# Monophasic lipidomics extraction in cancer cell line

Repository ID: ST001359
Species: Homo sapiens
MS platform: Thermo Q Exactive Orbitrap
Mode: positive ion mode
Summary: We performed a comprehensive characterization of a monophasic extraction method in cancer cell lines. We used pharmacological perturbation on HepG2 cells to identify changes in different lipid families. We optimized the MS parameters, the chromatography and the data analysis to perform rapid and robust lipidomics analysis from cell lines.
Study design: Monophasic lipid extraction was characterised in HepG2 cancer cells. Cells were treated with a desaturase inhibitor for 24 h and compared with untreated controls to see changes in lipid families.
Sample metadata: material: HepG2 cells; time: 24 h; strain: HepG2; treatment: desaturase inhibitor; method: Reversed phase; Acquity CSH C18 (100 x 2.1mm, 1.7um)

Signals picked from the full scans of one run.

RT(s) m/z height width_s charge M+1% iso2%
565 912.5095 1.2e6 7 1 48 18
565 1070.6399 7.0e5 5 1 52 26
565 878.6619 4.6e5 5 1 49 -
565 629.5523 4.3e5 8 1 46 -
565 808.5254 4.2e5 6 1 50 -
565 948.6551 4.2e5 5 1 53 -
565 1152.7440 4.1e5 5 1 69 -
565 1008.6989 3.5e5 4 1 42 -
565 928.7101 3.4e5 4 - - -
565 934.4915 3.3e5 4 1 51 -
565 1004.4676 2.6e5 4 - - -
565 823.6707 2.0e5 7 - - -
566 1026.6761 4.0e6 5 1 57 22
566 862.6312 3.9e6 5 1 58 -
566 946.7188 2.4e6 5 1 55 18
566 758.6064 1.2e6 7 1 38 -
566 968.7012 8.8e5 5 1 65 28
566 986.7123 5.7e5 6 1 84 -
566 1048.6581 5.6e5 5 1 59 -
566 1072.3068 4.5e5 5 1 100 92
566 782.6467 3.0e5 5 - - -
566 424.3635 3.0e5 21 - - -
566 724.6117 2.5e5 3 - - -
567 754.5365 2.3e6 6 1 45 -
567 742.6199 1.4e6 5 1 49 -
567 856.6514 9.3e5 4 1 41 -
567 884.6204 8.7e5 4 1 56 -
567 925.6733 7.3e5 5 1 50 -
567 899.7222 6.9e5 4 1 62 -
567 850.5697 6.8e5 5 1 46 -
567 870.6700 6.6e5 4 1 49 23
567 874.4934 5.9e5 6 1 53 -
567 913.7363 4.2e5 3 1 43 -
567 889.5764 3.7e5 5 1 56 -
567 591.5339 3.5e5 5 1 28 -
567 943.7452 3.2e5 4 - - -
567 868.6083 3.2e5 12 1 52 -
567 867.5934 3.1e5 5 - - -
567 526.4319 2.8e5 27 - - -
567 779.5651 2.7e5 6 - - -
567 824.1092 2.6e5 2 - - -
567 819.6554 2.0e5 3 - - -
568 758.5706 5.4e6 10 1 45 -
568 932.5745 2.8e6 5 1 51 17
568 752.5598 2.6e6 6 1 50 12
568 910.6367 2.0e6 7 1 60 18
568 702.5429 1.0e6 6 1 40 -
568 954.5576 9.9e5 6 1 54 13
568 960.6954 6.5e5 5 1 57 -
568 860.6113 5.4e5 7 1 65 -
568 798.6372 4.5e5 6 1 40 -
568 1052.5349 4.0e5 4 1 82 -
568 607.5674 3.8e5 5 1 50 -
568 1144.4967 3.3e5 4 1 52 -
568 1082.7041 3.1e5 3 - - -
568 438.3794 3.0e5 26 - - -
568 1046.5149 2.7e5 3 1 43 -
568 817.6273 2.7e5 5 - - -
568 1150.5098 2.0e5 4 - - -
568 774.6463 5.3e5 3 1 60 -
568 578.5516 3.9e5 5 1 37 -
568 734.6063 3.0e5 4 1 61 -
568 622.5420 2.5e5 6 1 48 -
568 1172.4935 2.5e5 4 1 67 -
568 820.6220 2.2e5 3 - - -
569 554.5511 1.2e6 3 1 38 -
569 633.5815 1.1e6 7 1 43 -
569 915.5943 1.0e6 4 1 50 -
569 780.5493 6.3e5 8 1 40 -
569 660.5585 3.5e5 6 - - -
569 774.5425 3.4e5 2 1 41 -
569 886.4913 3.0e5 3 - - -
569 894.6135 2.6e5 4 - - -
569 639.4985 2.6e5 4 - - -
569 782.5685 2.6e6 6 1 54 -
569 778.5724 5.3e5 5 - - -
569 804.5486 2.8e5 2 1 37 -
570 728.5574 5.3e5 7 - - -
570 1070.7036 4.9e5 4 1 52 -
571 807.6321 1.9e6 5 1 45 -
571 904.5385 1.7e6 5 1 51 -
571 890.6598 1.3e6 12 1 59 -
571 806.6365 6.7e5 5 - - -
571 1002.5156 4.8e5 4 - - -
571 1094.4801 4.1e5 4 - - -
571 905.6145 4.1e5 3 - - -
572 563.4647 1.9e6 6 1 42 -
572 849.7009 1.0e6 6 1 74 -
572 820.6504 8.3e5 5 1 51 -
572 893.7373 6.0e5 5 1 78 -
572 875.6604 5.6e5 4 - - -
572 327.0081 3.4e5 21 - - -
573 781.6201 3.5e6 6 1 56 -
573 800.5579 2.1e6 5 1 39 -
573 684.2032 1.6e6 6 1 60 49
573 763.6975 1.3e6 5 - - -
573 944.7051 1.2e6 5 1 58 -
573 879.5910 9.7e5 5 1 67 -
573 1103.9337 7.5e5 4 - - -
573 863.7249 6.1e5 5 - - -
573 579.4387 3.6e5 5 - - -
574 313.2734 1.7e6 5 1 18 -
574 285.2424 1.5e6 6 1 10 -
574 940.6699 1.4e6 5 1 60 -
574 817.6753 6.3e5 7 - - -
574 541.4833 5.0e5 5 - - -
575 901.6722 1.1e6 11 - - -
575 570.4569 2.4e5 28 - - -
576 852.6440 5.5e5 15 1 80 -
576 889.7409 1.1e6 8 1 71 -
577 788.5185 4.4e6 9 1 60 -
577 892.6030 2.9e6 8 1 74 21
577 875.7186 2.0e6 8 1 62 -
577 788.0158 1.8e6 5 1 58 -
577 811.0984 8.6e5 6 - - -
577 843.5933 8.4e5 7 - - -
577 1193.4129 6.1e5 5 2 148 -
577 1022.5168 4.3e5 3 - - -
578 634.5415 3.7e6 7 1 41 -
578 826.5693 3.7e6 8 1 45 23
578 799.6076 2.9e6 5 2 85 -
578 930.5528 1.7e6 8 1 44 -
578 976.7276 1.2e6 4 1 52 -
578 903.7528 6.3e5 4 - - -
578 852.5880 5.1e5 12 - - -
578 413.7853 5.0e5 6 - - -
578 549.4878 4.9e6 13 1 43 11
578 836.6143 3.5e6 14 - - -
578 789.1990 3.2e6 10 1 49 17
578 1056.6878 1.6e6 4 1 52 -
578 916.6747 1.2e6 6 1 55 -
578 846.6694 1.2e6 8 1 53 -
578 567.4975 6.4e5 5 1 29 -
578 902.6762 5.8e5 9 - - -
578 813.1165 4.8e5 4 - - -
578 868.6074 3.4e5 7 - - -
579 694.5382 3.2e6 19 1 38 -
579 788.0542 1.8e6 8 1 48 -
579 832.6555 1.7e6 7 - - -
579 846.5997 1.6e6 5 1 43 -
579 798.6427 1.2e6 7 - - -
579 833.6477 1.1e6 9 - - -
579 919.7428 1.0e6 7 1 68 -
579 554.5509 9.7e5 6 - - -
579 666.6397 8.3e5 10 - - -
579 919.6279 7.6e5 6 - - -
579 579.5342 7.4e5 23 - - -
579 905.7335 5.7e5 6 - - -
581 820.5825 3.2e6 5 1 54 -
581 772.6282 3.1e6 6 1 55 -
581 936.6544 2.7e6 6 1 55 -
581 944.7033 1.5e6 5 1 57 -
581 936.6980 1.0e6 4 - - -
581 754.6162 9.9e5 5 - - -
581 659.5957 9.8e5 4 1 35 -
581 807.6301 7.9e5 4 1 50 -
581 828.6408 6.4e5 8 - - -
581 866.6499 5.0e5 5 - - -
582 660.5571 4.4e6 8 1 54 11
582 629.5512 3.7e6 5 1 46 -
582 696.6495 1.3e6 7 1 55 -
582 794.6130 4.9e5 4 - - -
582 524.5401 4.2e5 6 - - -
583 575.5035 3.4e6 14 1 40 8
583 857.6729 2.5e6 5 1 66 19
583 808.5232 1.4e6 5 1 47 -
583 871.6912 1.3e6 4 1 58 -
583 686.5714 1.1e6 5 1 56 -
583 311.2579 1.0e6 11 1 21 -
583 339.2894 8.7e5 16 1 20 -
583 593.5135 5.3e5 6 1 50 -
583 906.4921 3.1e5 4 - - -
584 890.6622 2.0e6 5 1 69 19
584 814.5294 7.9e5 6 1 39 -
584 1102.4484 4.3e5 4 - - -
584 1004.4676 4.2e5 5 - - -
584 665.5126 4.1e5 5 - - -
585 822.5998 3.4e6 6 1 58 -
585 912.5089 1.9e6 5 1 56 -
585 837.6139 1.7e6 15 - - -
585 974.7132 1.5e6 5 1 62 -
585 824.6583 6.6e5 9 1 72 -
585 815.5711 4.4e5 6 - - -
585 934.4902 4.0e5 4 - - -
585 606.5826 3.5e5 4 - - -
585 1130.4458 3.3e5 4 - - -
585 681.4855 2.6e5 19 - - -
585 927.6930 2.5e5 6 - - -
585 853.5897 2.4e5 4 - - -
585 551.6329 2.0e5 39 - - -
586 589.4807 4.6e6 7 1 37 9
586 934.5915 1.6e6 5 1 44 13
586 1155.9705 1.1e6 5 1 79 29
586 605.4550 8.2e5 7 1 30 -
586 996.6947 6.7e5 4 - - -
586 1181.9868 6.1e5 7 1 88 36
586 956.5725 5.0e5 5 1 71 -
586 626.5729 3.5e5 4 - - -
586 314.2771 3.4e5 12 - - -
586 778.5821 3.4e5 4 - - -
